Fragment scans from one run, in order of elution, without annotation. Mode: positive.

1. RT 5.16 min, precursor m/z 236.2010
116.1045=0.09 121.0983=0.05 130.9995=0.05 133.1014=0.07 143.0038=0.08 147.1185=0.10
148.1190=0.10 150.1259=0.05 151.1116=0.04 159.0058=0.10 159.1177=0.09 160.1145=0.10
172.1314=0.08 173.0959=0.09 176.9758=0.04 185.0505=0.07 189.9783=0.08 192.9700=0.05
195.0107=0.14 205.0066=0.05 207.0507=0.09 216.9944=0.06 219.1668=0.05 220.0828=0.05
231.9920=0.05 232.0622=0.09 236.2011=1.00

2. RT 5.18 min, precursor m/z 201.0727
97.9908=0.15 98.9767=0.79 102.0937=0.17 116.9864=0.29 118.9467=0.13 120.9956=0.13
122.0697=0.12 123.0520=0.15 130.0794=0.11 134.9954=0.18 138.9640=0.15 140.0032=0.26
155.0998=0.19 156.1357=0.17 158.0104=0.42 158.9732=0.15 158.9986=0.23 160.0021=0.12
165.1260=0.12 176.0233=0.21 176.9765=0.19 177.0029=0.17 179.9848=0.20 182.1230=0.13
183.1500=0.75 184.0904=0.12 185.2081=0.16 201.0722=1.00

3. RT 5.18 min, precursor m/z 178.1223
91.0567=0.10 99.9896=0.11 119.0497=0.12 134.9970=0.09 140.9932=0.12 149.0917=0.16
150.1045=0.12 154.0103=0.10 158.9706=0.10 174.9943=0.14 178.1202=1.00

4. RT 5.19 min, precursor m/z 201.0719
87.0288=0.10 98.9741=0.46 116.9843=0.36 118.9426=0.06 125.0439=0.05 140.0034=0.15
142.0621=0.09 143.0349=0.12 156.0981=0.05 156.1371=0.13 157.1455=0.08 158.0099=0.16
158.0571=0.11 159.0026=0.08 159.0586=0.07 160.9879=0.07 161.9499=0.06 165.0792=0.06
176.9766=0.07 177.0089=0.27 183.0864=0.07 183.1485=0.53 184.1575=0.09 185.1134=0.07
195.0194=0.15 195.9671=0.07 198.2374=0.06 201.0728=1.00

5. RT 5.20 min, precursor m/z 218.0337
111.1180=0.49 120.0547=0.52 139.9953=0.64 154.9995=0.56 156.9782=0.61 157.0521=0.25
157.1147=0.38 158.0789=0.43 163.1095=0.34 166.9910=0.41 176.9985=0.57 177.0194=1.00
177.9205=0.38 191.9915=0.41 194.0363=0.48 194.9440=0.54 195.0159=0.43 200.0155=0.49
203.0559=0.51 212.0246=0.79 213.0056=0.49 214.0847=0.34

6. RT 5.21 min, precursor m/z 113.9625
82.0007=0.14 90.0191=0.10 90.9472=0.37 100.0275=0.05 100.9417=0.13 107.9564=0.09
111.0238=0.14 113.9642=1.00

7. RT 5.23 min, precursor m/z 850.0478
136.0042=0.07 179.1178=0.07 181.1322=0.07 197.1305=0.09 225.9388=0.07 227.0839=0.07
236.9580=0.08 320.9312=0.08 359.9485=0.09 361.9682=0.10 374.1595=0.07 426.8635=0.08
479.1700=0.07 484.1063=0.08 496.7327=0.08 543.9004=0.07 578.8036=0.08 625.9510=0.10
694.3798=0.08 774.3615=0.10 807.9980=1.00 809.0022=0.40 810.0142=0.08 813.4480=0.07
814.0623=0.11 826.2637=0.09 834.7783=0.07 850.0425=0.64

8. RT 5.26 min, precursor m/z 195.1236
89.0630=0.09 98.9759=0.07 128.9588=0.09 131.9682=0.15 132.9531=0.09 133.0869=0.09
134.0880=0.05 135.0418=0.22 135.1169=0.09 137.0961=0.08 138.0524=0.09 140.9636=0.09
151.0966=0.21 152.9465=0.11 153.0534=0.08 153.9784=0.10 155.9786=0.09 158.9998=0.18
166.9863=0.09 173.9837=0.30 174.0705=0.13 176.9950=0.08 177.1452=0.07 178.1105=0.19
179.0934=0.09 195.1211=1.00

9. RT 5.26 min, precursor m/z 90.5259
79.0168=0.63 79.0392=0.07 87.0047=0.10 88.0234=1.00

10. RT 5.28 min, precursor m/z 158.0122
84.9566=0.10 97.1024=0.20 98.9752=1.00 99.0790=0.06 99.0945=0.11 111.1193=0.21
114.9679=0.17 116.9665=0.14 116.9845=0.10 117.0685=0.05 125.9579=0.07 129.0215=0.14
134.0827=0.16 141.0856=0.10 144.9532=0.14 149.0129=0.08 158.0092=0.10

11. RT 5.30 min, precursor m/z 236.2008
90.9750=0.05 93.0714=0.04 117.9970=0.11 119.0870=0.07 125.0315=0.04 132.9622=0.05
133.0848=0.06 134.1012=0.06 134.9378=0.07 145.0135=0.09 145.0411=0.08 147.1105=0.07
150.0938=0.05 154.9402=0.08 158.0545=0.07 161.0942=0.07 177.0502=0.06 181.1027=0.06
181.9915=0.06 194.9873=0.05 211.0373=0.06 212.0242=0.05 213.0096=0.07 215.0819=0.04
215.1044=0.05 221.1066=0.06 236.2004=1.00

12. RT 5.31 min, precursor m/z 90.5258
77.9963=0.03 78.0179=0.05 79.0167=0.36 87.0045=0.06 87.8903=0.03 88.0229=1.00
89.0249=0.03

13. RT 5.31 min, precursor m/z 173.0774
97.9902=0.09 121.0114=0.06 122.0151=0.04 130.0665=0.09 130.9887=0.05 132.0978=0.06
132.9587=0.08 136.0536=0.06 139.0194=0.11 142.0620=0.07 148.0090=0.04 149.9364=0.07
150.0134=0.08 150.9673=0.09 157.1176=0.03 157.9677=0.05 159.0728=0.06 160.0656=0.06
164.0039=0.07 167.9528=0.06 170.9655=0.04 173.0782=1.00

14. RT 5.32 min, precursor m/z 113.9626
82.0143=0.11 85.0757=0.09 90.9474=0.18 93.9530=0.08 112.0162=0.11 113.9627=1.00

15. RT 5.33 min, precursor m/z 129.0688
82.0632=0.05 84.0792=0.04 86.0934=0.05 101.0251=0.05 118.9325=0.04 129.0686=1.00

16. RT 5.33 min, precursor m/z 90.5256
79.0172=0.47 87.0034=0.44 88.0232=1.00

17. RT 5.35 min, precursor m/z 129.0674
85.0515=0.10 90.9431=0.07 92.0353=0.06 119.0155=0.09 129.0689=1.00

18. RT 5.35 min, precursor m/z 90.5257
79.0182=0.69 87.0040=0.19 87.9736=0.09 88.0021=0.07 88.0227=1.00 89.0198=0.20

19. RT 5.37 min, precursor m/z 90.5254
79.0177=0.42 87.0014=0.08 88.0231=1.00

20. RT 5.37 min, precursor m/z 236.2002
115.0368=0.10 120.0766=0.06 132.0666=0.07 133.1012=0.07 147.1143=0.08 150.1254=0.06
152.1093=0.06 160.9475=0.07 170.9585=0.04 171.9882=0.07 172.9672=0.08 173.0875=0.08
173.9952=0.11 177.0025=0.07 177.0523=0.05 180.9510=0.08 192.0284=0.07 193.1206=0.06
195.0323=0.07 195.0923=0.06 199.0090=0.10 219.1333=0.08 225.0659=0.06 236.1983=1.00

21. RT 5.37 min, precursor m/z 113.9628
90.9465=0.08 101.0313=0.13 112.0316=0.12 113.9641=1.00

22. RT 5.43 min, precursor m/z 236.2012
87.0448=0.06 136.0064=0.06 155.9752=0.06 159.0613=0.10 159.0774=0.07 160.9758=0.07
162.9994=0.05 170.9601=0.06 173.9843=0.12 174.0322=0.04 176.0334=0.05 177.0259=0.07
177.9885=0.05 184.0295=0.05 188.9646=0.05 189.0379=0.08 191.0205=0.02 191.0719=0.07
195.0252=0.05 195.0946=0.05 196.0741=0.07 200.0389=0.03 211.0116=0.06 212.9635=0.04
212.9890=0.05 229.9947=0.13 236.2029=1.00

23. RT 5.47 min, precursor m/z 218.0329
98.9765=0.49 116.9923=0.34 134.0869=0.41 137.0573=0.34 140.0011=0.58 142.9491=0.24
143.0903=0.37 154.9494=0.31 156.9767=0.22 158.0113=0.45 159.0765=0.29 165.9229=0.41
168.9940=0.25 173.9849=0.25 176.0188=0.24 176.9884=0.34 177.0108=1.00 181.0135=0.31
188.0865=0.39 193.9701=0.25 194.9823=0.20 195.0154=0.54 203.1385=0.39 215.0046=0.28

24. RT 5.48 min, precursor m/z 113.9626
90.0178=0.56 90.9467=0.22 91.0211=0.25 100.0306=0.28 100.9416=0.15 103.0264=0.23
108.9557=0.19 113.9621=1.00

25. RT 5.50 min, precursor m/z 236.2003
81.0699=0.11 105.0696=0.10 115.0611=0.08 118.0008=0.11 119.0051=0.11 125.0307=0.16
134.0128=0.09 155.9752=0.10 158.9952=0.07 172.0837=0.07 179.0626=0.12 189.0422=0.04
194.0858=0.06 201.1124=0.11 202.9914=0.05 219.1231=0.16 220.9782=0.06 229.9969=0.14
233.0564=0.07 236.2008=1.00

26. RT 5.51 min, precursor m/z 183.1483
85.0611=0.06 97.9672=0.06 102.0933=0.05 124.0105=0.04 128.0790=0.04 131.9751=0.04
140.0505=0.04 141.1041=0.04 141.9201=0.04 141.9587=0.07 142.0570=0.05 151.1647=0.04
155.1162=0.05 156.0890=0.05 156.1132=0.05 156.1379=1.00 158.9696=0.04 159.9658=0.04
160.0587=0.06 161.0294=0.09 161.0708=0.06 165.0488=0.05 165.1131=0.08 167.1065=0.05
168.9964=0.09 180.9943=0.06 181.0757=0.05 183.1469=0.62

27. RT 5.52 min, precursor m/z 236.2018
84.0083=0.10 87.0380=0.08 99.9858=0.07 105.0676=0.04 147.0371=0.15 147.1132=0.10
150.1265=0.06 152.9461=0.06 161.1318=0.09 189.0947=0.11 195.0139=0.08 214.1164=0.06
219.1733=0.07 221.1118=0.07 223.0875=0.06 230.9293=0.07 236.2010=1.00

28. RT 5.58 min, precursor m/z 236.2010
83.0223=0.08 90.9728=0.08 109.0624=0.10 111.1087=0.11 113.0605=0.06 158.1106=0.10
165.9979=0.06 173.0928=0.06 177.0115=0.06 177.0476=0.07 188.9817=0.10 190.1219=0.05
191.1067=0.04 191.1453=0.10 194.9089=0.09 195.0169=0.10 199.0080=0.07 201.1601=0.16
204.1466=0.09 211.9195=0.12 214.9537=0.09 217.0767=0.12 219.1702=0.09 221.1136=0.12
232.9684=0.07 236.1991=1.00

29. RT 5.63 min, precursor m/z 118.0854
91.0505=0.06 97.0169=0.06 101.0579=0.12 113.0302=0.06 116.0329=0.09 118.0844=1.00

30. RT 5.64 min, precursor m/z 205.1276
99.0622=0.06 107.0883=0.10 121.0232=0.06 134.9591=0.07 139.9765=0.09 144.9794=0.09
145.0635=0.07 145.1011=0.14 147.1114=0.08 162.0417=0.10 162.9777=0.06 163.0030=0.06
163.0621=0.06 164.0297=0.08 178.1157=0.09 178.9369=0.08 178.9855=0.06 179.0119=0.05
181.9584=0.09 181.9914=0.06 182.0398=0.07 187.0914=0.07 187.1143=0.11 194.0275=0.09
205.1258=1.00

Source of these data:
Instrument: maXis
Run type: blank
Dataset: CalTech murine model autism study
